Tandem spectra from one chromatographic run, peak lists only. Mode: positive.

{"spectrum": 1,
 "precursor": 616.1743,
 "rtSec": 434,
 "mass_to_charge": [616.175, 557.160, 558.166, 559.169, 614.182, 498.155, 555.170, 129.102, 499.141, 543.153],
 "i": [100, 41, 15, 8, 7, 6, 6, 3, 3, 2]}

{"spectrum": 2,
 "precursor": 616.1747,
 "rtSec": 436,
 "mass_to_charge": [616.174, 557.160, 558.167, 614.172, 559.170, 555.170, 498.147, 499.141, 543.149, 512.827],
 "i": [100, 38, 15, 6, 6, 3, 3, 2, 2, 2]}

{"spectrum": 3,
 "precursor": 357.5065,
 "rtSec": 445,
 "mass_to_charge": [186.217, 342.196, 313.211, 344.202, 207.963, 249.914, 315.901, 134.920, 319.194, 153.128],
 "i": [100, 94, 92, 80, 66, 66, 64, 61, 61, 58]}

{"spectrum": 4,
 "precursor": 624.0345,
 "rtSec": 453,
 "mass_to_charge": [622.029, 540.004, 558.015, 477.988, 393.971, 475.994, 624.033, 415.971, 455.986, 413.976],
 "i": [100, 15, 5, 4, 4, 3, 3, 2, 2, 2]}

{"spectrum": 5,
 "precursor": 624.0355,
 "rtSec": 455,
 "mass_to_charge": [622.029, 540.005, 477.988, 558.014, 475.992, 393.972, 455.988, 624.034, 415.973],
 "i": [100, 13, 7, 4, 3, 3, 3, 2, 2]}

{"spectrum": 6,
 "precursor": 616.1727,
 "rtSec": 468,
 "mass_to_charge": [616.175, 557.165, 558.164, 559.197, 614.184, 299.133, 492.994, 57.908, 264.901, 233.870],
 "i": [100, 44, 24, 13, 11, 11, 10, 10, 10, 9]}

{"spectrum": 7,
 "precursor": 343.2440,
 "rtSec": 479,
 "mass_to_charge": [343.243, 186.220, 162.906, 258.056, 218.832, 176.934, 62.093, 253.007, 147.120, 242.920],
 "i": [100, 10, 6, 6, 6, 5, 5, 5, 5, 5]}

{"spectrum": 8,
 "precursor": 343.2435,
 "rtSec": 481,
 "mass_to_charge": [343.245, 186.221, 184.203, 93.072, 202.220, 133.928, 230.921, 269.076, 214.914, 163.112],
 "i": [100, 9, 8, 6, 5, 5, 5, 5, 5, 5]}

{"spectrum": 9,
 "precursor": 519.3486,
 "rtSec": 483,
 "mass_to_charge": [519.348, 184.073, 104.105, 125.000, 393.449, 185.082, 195.040, 500.315, 147.118, 335.252],
 "i": [100, 12, 4, 2, 2, 2, 2, 2, 2, 2]}

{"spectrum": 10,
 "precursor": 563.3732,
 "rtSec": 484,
 "mass_to_charge": [563.375, 223.143, 254.945, 426.218, 354.876, 329.088, 338.890, 373.458, 422.062, 427.415],
 "i": [100, 2, 2, 1, 1, 1, 1, 1, 1, 1]}

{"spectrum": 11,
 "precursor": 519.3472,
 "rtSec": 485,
 "mass_to_charge": [519.347, 184.074, 104.109, 125.000, 500.323, 376.831, 396.926, 139.008, 146.981, 164.021],
 "i": [100, 18, 3, 3, 2, 2, 2, 2, 2, 2]}

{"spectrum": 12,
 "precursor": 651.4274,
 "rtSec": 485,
 "mass_to_charge": [651.427, 531.027, 237.163, 345.044, 120.081, 124.994, 156.075, 320.933, 402.724, 614.279],
 "i": [100, 3, 3, 3, 3, 3, 3, 3, 3, 3]}

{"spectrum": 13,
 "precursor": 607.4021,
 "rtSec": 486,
 "mass_to_charge": [607.401, 166.089, 529.652, 410.163, 413.265, 454.981, 458.272, 349.368, 291.934, 378.219],
 "i": [100, 5, 3, 3, 3, 3, 3, 3, 2, 2]}

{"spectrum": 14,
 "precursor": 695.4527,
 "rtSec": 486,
 "mass_to_charge": [695.453, 622.023, 457.923, 207.114, 410.937, 333.693, 257.983, 129.099, 542.462, 317.052],
 "i": [100, 5, 5, 5, 4, 4, 4, 4, 4, 4]}

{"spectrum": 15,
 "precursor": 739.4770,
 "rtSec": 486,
 "mass_to_charge": [739.475, 110.074, 501.408, 138.083, 470.111, 674.307, 472.258, 506.309, 591.038, 129.102],
 "i": [100, 9, 7, 6, 6, 6, 6, 6, 6, 6]}

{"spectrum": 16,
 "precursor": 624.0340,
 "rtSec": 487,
 "mass_to_charge": [622.028, 540.005, 477.987, 558.014, 455.988, 475.994, 393.969, 541.008, 331.953, 624.031],
 "i": [100, 12, 6, 4, 3, 3, 3, 2, 2, 2]}

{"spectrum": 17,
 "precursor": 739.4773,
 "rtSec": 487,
 "mass_to_charge": [739.477, 129.096, 622.033, 421.841, 639.028, 330.162, 230.113, 523.287, 270.207, 548.989],
 "i": [100, 9, 8, 7, 7, 6, 6, 6, 6, 6]}

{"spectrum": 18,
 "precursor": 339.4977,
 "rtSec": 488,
 "mass_to_charge": [200.201, 100.114, 157.975, 99.971, 275.061, 172.969, 130.912, 269.962, 155.008, 118.993],
 "i": [100, 48, 45, 43, 43, 42, 41, 41, 40, 37]}

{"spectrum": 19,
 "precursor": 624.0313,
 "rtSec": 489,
 "mass_to_charge": [622.029, 540.005, 477.987, 558.016, 475.993, 455.985, 393.970, 624.030, 415.971, 413.976],
 "i": [100, 14, 5, 4, 3, 3, 3, 3, 2, 2]}

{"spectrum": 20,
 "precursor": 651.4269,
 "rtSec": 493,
 "mass_to_charge": [651.428, 622.014, 441.230, 401.132, 583.039, 350.403, 587.690, 541.600, 291.031, 454.713],
 "i": [100, 22, 18, 17, 15, 14, 14, 13, 13, 13]}

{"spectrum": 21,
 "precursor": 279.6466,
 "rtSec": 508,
 "mass_to_charge": [162.948, 184.074, 136.932, 192.960, 104.107, 112.992, 118.921, 198.964, 180.958, 166.058],
 "i": [100, 96, 75, 54, 51, 45, 38, 30, 30, 29]}

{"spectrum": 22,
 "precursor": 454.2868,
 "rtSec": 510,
 "mass_to_charge": [313.273, 314.274, 451.275, 257.245, 184.071, 451.760, 386.136, 109.100, 275.256, 297.194],
 "i": [100, 25, 8, 7, 7, 7, 6, 6, 6, 6]}

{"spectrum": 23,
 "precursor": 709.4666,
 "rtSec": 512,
 "mass_to_charge": [709.468, 146.980, 622.033, 443.142, 210.164, 697.994, 419.192, 329.952, 363.214, 386.672],
 "i": [100, 1, 1, 1, 1, 1, 1, 1, 1, 1]}

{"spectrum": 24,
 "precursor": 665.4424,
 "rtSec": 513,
 "mass_to_charge": [665.442, 622.030, 623.023, 574.086, 539.984, 581.669, 477.010, 355.746, 339.128, 483.723],
 "i": [100, 6, 2, 1, 1, 1, 1, 1, 1, 1]}

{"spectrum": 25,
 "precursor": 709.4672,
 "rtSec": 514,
 "mass_to_charge": [709.468, 104.110, 616.643, 416.479, 370.157, 110.066, 245.146, 518.975, 348.981, 650.819],
 "i": [100, 2, 2, 2, 2, 2, 2, 2, 2, 2]}

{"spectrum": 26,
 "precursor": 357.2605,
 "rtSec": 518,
 "mass_to_charge": [357.260, 328.872, 253.071, 261.086, 329.742, 181.991, 268.118, 296.927, 240.104, 286.125],
 "i": [100, 11, 9, 7, 7, 7, 7, 7, 7, 7]}

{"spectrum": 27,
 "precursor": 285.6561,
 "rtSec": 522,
 "mass_to_charge": [184.074, 162.946, 136.931, 210.965, 192.959, 198.964, 118.920, 131.000, 104.106, 112.992],
 "i": [100, 56, 55, 47, 47, 44, 42, 42, 41, 40]}

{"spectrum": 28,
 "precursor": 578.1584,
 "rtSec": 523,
 "mass_to_charge": [184.071, 104.107, 422.022, 534.281, 267.717, 478.326, 158.043, 478.265, 479.269, 431.176],
 "i": [100, 60, 54, 46, 42, 38, 37, 36, 36, 35]}

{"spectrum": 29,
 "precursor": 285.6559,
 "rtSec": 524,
 "mass_to_charge": [184.073, 136.930, 162.947, 226.013, 118.921, 198.965, 180.956, 112.989, 154.943, 244.022],
 "i": [100, 94, 60, 52, 42, 40, 39, 36, 30, 28]}

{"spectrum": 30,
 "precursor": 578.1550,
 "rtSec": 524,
 "mass_to_charge": [104.107, 240.101, 184.074, 475.214, 534.294, 112.989, 495.707, 409.382, 140.027, 314.056],
 "i": [100, 92, 83, 69, 62, 49, 48, 48, 44, 44]}

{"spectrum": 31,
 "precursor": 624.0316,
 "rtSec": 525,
 "mass_to_charge": [622.029, 540.005, 477.991, 455.988, 558.018, 393.970, 475.993, 541.011, 413.976],
 "i": [100, 12, 4, 3, 3, 3, 3, 2, 2]}

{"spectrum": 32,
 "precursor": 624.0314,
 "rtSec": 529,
 "mass_to_charge": [622.028, 540.005, 477.990, 558.015, 475.993, 624.031, 541.007, 455.987, 393.970],
 "i": [100, 11, 6, 4, 4, 2, 2, 2, 2]}

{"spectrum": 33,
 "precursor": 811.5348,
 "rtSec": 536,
 "mass_to_charge": [811.535, 104.106, 184.077, 499.791, 266.292, 572.976, 649.789, 505.776, 717.942, 186.080],
 "i": [100, 2, 2, 2, 2, 2, 2, 2, 2, 2]}

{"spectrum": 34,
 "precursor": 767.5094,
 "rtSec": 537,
 "mass_to_charge": [767.509, 177.110, 390.383, 740.605, 184.075, 387.076, 496.354, 351.995, 652.659, 138.022],
 "i": [100, 1, 1, 1, 1, 1, 1, 1, 1, 1]}

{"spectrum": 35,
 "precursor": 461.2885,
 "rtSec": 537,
 "mass_to_charge": [461.288, 459.323, 417.237, 458.282, 102.069, 233.072, 458.789, 418.236, 178.121, 176.992],
 "i": [100, 52, 34, 23, 16, 14, 14, 13, 12, 12]}

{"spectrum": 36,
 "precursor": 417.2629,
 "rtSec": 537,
 "mass_to_charge": [417.264, 415.301, 414.245, 393.243, 326.081, 348.223, 256.957, 313.205, 284.099, 125.016],
 "i": [100, 64, 24, 19, 15, 15, 13, 13, 13, 13]}

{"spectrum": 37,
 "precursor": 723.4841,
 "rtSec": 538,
 "mass_to_charge": [723.483, 184.072, 636.832, 541.179, 499.658, 622.049, 463.678, 557.236, 580.082, 721.156],
 "i": [100, 1, 1, 1, 1, 1, 1, 1, 1, 1]}

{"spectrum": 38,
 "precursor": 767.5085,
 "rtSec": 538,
 "mass_to_charge": [767.509, 104.109, 426.917, 603.377, 200.142, 554.276, 622.032, 591.082, 389.220, 410.833],
 "i": [100, 1, 1, 1, 1, 1, 1, 1, 1, 1]}

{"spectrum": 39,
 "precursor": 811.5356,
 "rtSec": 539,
 "mass_to_charge": [811.537, 732.364, 519.002, 214.091, 530.922, 472.167, 490.501, 337.280, 542.286, 662.155],
 "i": [100, 4, 4, 4, 3, 3, 3, 3, 3, 3]}

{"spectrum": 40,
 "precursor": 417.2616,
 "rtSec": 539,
 "mass_to_charge": [415.300, 417.264, 104.108, 233.068, 414.755, 326.203, 406.239, 140.998, 338.912, 268.157],
 "i": [100, 81, 33, 24, 17, 17, 17, 16, 16, 15]}

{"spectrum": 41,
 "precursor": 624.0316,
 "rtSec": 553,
 "mass_to_charge": [622.028, 540.005, 477.989, 558.014, 475.994, 393.971, 624.031, 455.985],
 "i": [100, 12, 5, 4, 3, 3, 3, 2]}

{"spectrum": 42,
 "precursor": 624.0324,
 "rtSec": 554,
 "mass_to_charge": [622.029, 540.006, 477.989, 558.016, 393.972, 475.994, 624.035, 541.010, 455.989],
 "i": [100, 12, 5, 4, 3, 3, 3, 2, 2]}

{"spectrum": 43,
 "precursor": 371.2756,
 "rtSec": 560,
 "mass_to_charge": [371.275, 290.936, 355.949, 276.997, 297.934, 161.964, 254.971, 307.989, 228.912, 341.232],
 "i": [100, 7, 6, 6, 6, 6, 5, 5, 5, 5]}

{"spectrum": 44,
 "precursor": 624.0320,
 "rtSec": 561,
 "mass_to_charge": [622.029, 540.004, 558.018, 477.988, 393.968, 475.992, 455.986],
 "i": [100, 13, 5, 5, 3, 3, 2]}

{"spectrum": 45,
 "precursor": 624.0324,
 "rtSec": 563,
 "mass_to_charge": [622.028, 540.005, 477.987, 558.013, 475.993, 393.970, 624.029, 415.972, 455.986, 541.008],
 "i": [100, 13, 7, 4, 3, 2, 2, 2, 2, 2]}

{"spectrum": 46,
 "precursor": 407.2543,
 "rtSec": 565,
 "mass_to_charge": [169.026, 112.999, 323.226, 341.235, 210.970, 315.388, 359.254, 112.092, 148.972, 181.028],
 "i": [100, 77, 17, 15, 12, 12, 12, 12, 11, 11]}

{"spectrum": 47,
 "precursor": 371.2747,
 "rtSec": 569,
 "mass_to_charge": [371.275, 229.921, 267.940, 266.923, 250.979, 249.962, 271.927, 349.959, 194.990, 365.219],
 "i": [100, 39, 27, 23, 21, 19, 18, 18, 18, 17]}

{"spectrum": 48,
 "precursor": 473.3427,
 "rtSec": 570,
 "mass_to_charge": [473.343, 405.160, 48.035, 441.995, 312.004, 281.091, 188.956, 134.989, 307.168, 405.208],
 "i": [100, 14, 12, 12, 11, 11, 10, 10, 10, 10]}

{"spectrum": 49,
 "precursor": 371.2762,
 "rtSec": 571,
 "mass_to_charge": [371.273, 247.928, 313.946, 328.010, 271.928, 353.952, 115.025, 161.065, 264.082, 240.846],
 "i": [100, 30, 25, 20, 16, 14, 13, 12, 12, 11]}

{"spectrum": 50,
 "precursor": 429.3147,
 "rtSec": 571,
 "mass_to_charge": [429.318, 303.194, 267.160, 169.022, 281.194, 268.793, 315.325, 315.293, 195.048, 306.085],
 "i": [100, 16, 14, 12, 10, 10, 10, 10, 10, 10]}

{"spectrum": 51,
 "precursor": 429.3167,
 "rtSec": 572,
 "mass_to_charge": [429.317, 382.045, 300.950, 223.884, 262.748, 282.076, 163.033, 267.164, 381.874, 385.109],
 "i": [100, 12, 12, 11, 11, 11, 10, 10, 10, 10]}

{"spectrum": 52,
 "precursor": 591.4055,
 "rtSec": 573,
 "mass_to_charge": [591.407, 252.953, 502.514, 510.172, 133.079, 507.559, 450.095, 472.314, 249.235, 349.911],
 "i": [100, 12, 12, 12, 11, 10, 10, 10, 10, 10]}

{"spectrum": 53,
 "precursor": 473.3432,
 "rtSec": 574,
 "mass_to_charge": [473.345, 294.307, 351.120, 297.933, 287.929, 327.167, 448.268, 125.134, 121.108, 391.733],
 "i": [100, 17, 15, 12, 12, 12, 12, 12, 11, 11]}

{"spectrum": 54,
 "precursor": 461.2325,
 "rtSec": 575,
 "mass_to_charge": [459.324, 136.931, 292.298, 294.318, 196.103, 310.316, 123.056, 172.987, 415.181, 446.300],
 "i": [100, 35, 28, 27, 13, 13, 12, 12, 12, 12]}

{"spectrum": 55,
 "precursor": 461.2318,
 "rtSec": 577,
 "mass_to_charge": [459.327, 292.306, 353.075, 294.313, 150.949, 397.177, 443.217, 444.214, 313.282, 461.228],
 "i": [100, 52, 21, 19, 18, 17, 15, 14, 13, 12]}

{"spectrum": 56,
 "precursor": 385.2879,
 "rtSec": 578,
 "mass_to_charge": [385.294, 268.956, 301.001, 325.333, 102.974, 352.103, 267.167, 154.998, 324.322, 142.075],
 "i": [100, 20, 17, 17, 17, 17, 16, 16, 15, 15]}

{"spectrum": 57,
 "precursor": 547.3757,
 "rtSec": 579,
 "mass_to_charge": [547.378, 184.073, 104.109, 443.228, 192.960, 258.106, 487.270, 488.278, 124.999, 169.034],
 "i": [100, 66, 17, 15, 14, 14, 12, 11, 11, 10]}

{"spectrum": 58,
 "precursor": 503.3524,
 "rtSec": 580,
 "mass_to_charge": [503.354, 240.952, 433.190, 379.160, 355.192, 358.074, 432.954, 460.136, 343.002, 191.038],
 "i": [100, 21, 11, 10, 10, 9, 9, 9, 9, 9]}

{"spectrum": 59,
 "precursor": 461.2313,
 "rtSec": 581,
 "mass_to_charge": [459.326, 155.015, 292.298, 253.186, 294.310, 310.304, 322.961, 268.946, 290.905, 395.183],
 "i": [100, 12, 11, 10, 9, 8, 8, 7, 7, 7]}

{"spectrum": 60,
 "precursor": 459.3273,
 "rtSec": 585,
 "mass_to_charge": [459.329, 355.807, 174.951, 415.180, 373.954, 271.186, 316.237, 297.214, 306.820, 312.043],
 "i": [100, 18, 17, 17, 15, 15, 13, 13, 13, 12]}

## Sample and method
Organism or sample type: Homo sapiens
Mass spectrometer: maXis
Material: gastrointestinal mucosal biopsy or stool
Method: aqueous extract, maXis
Data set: Human dataset
Repository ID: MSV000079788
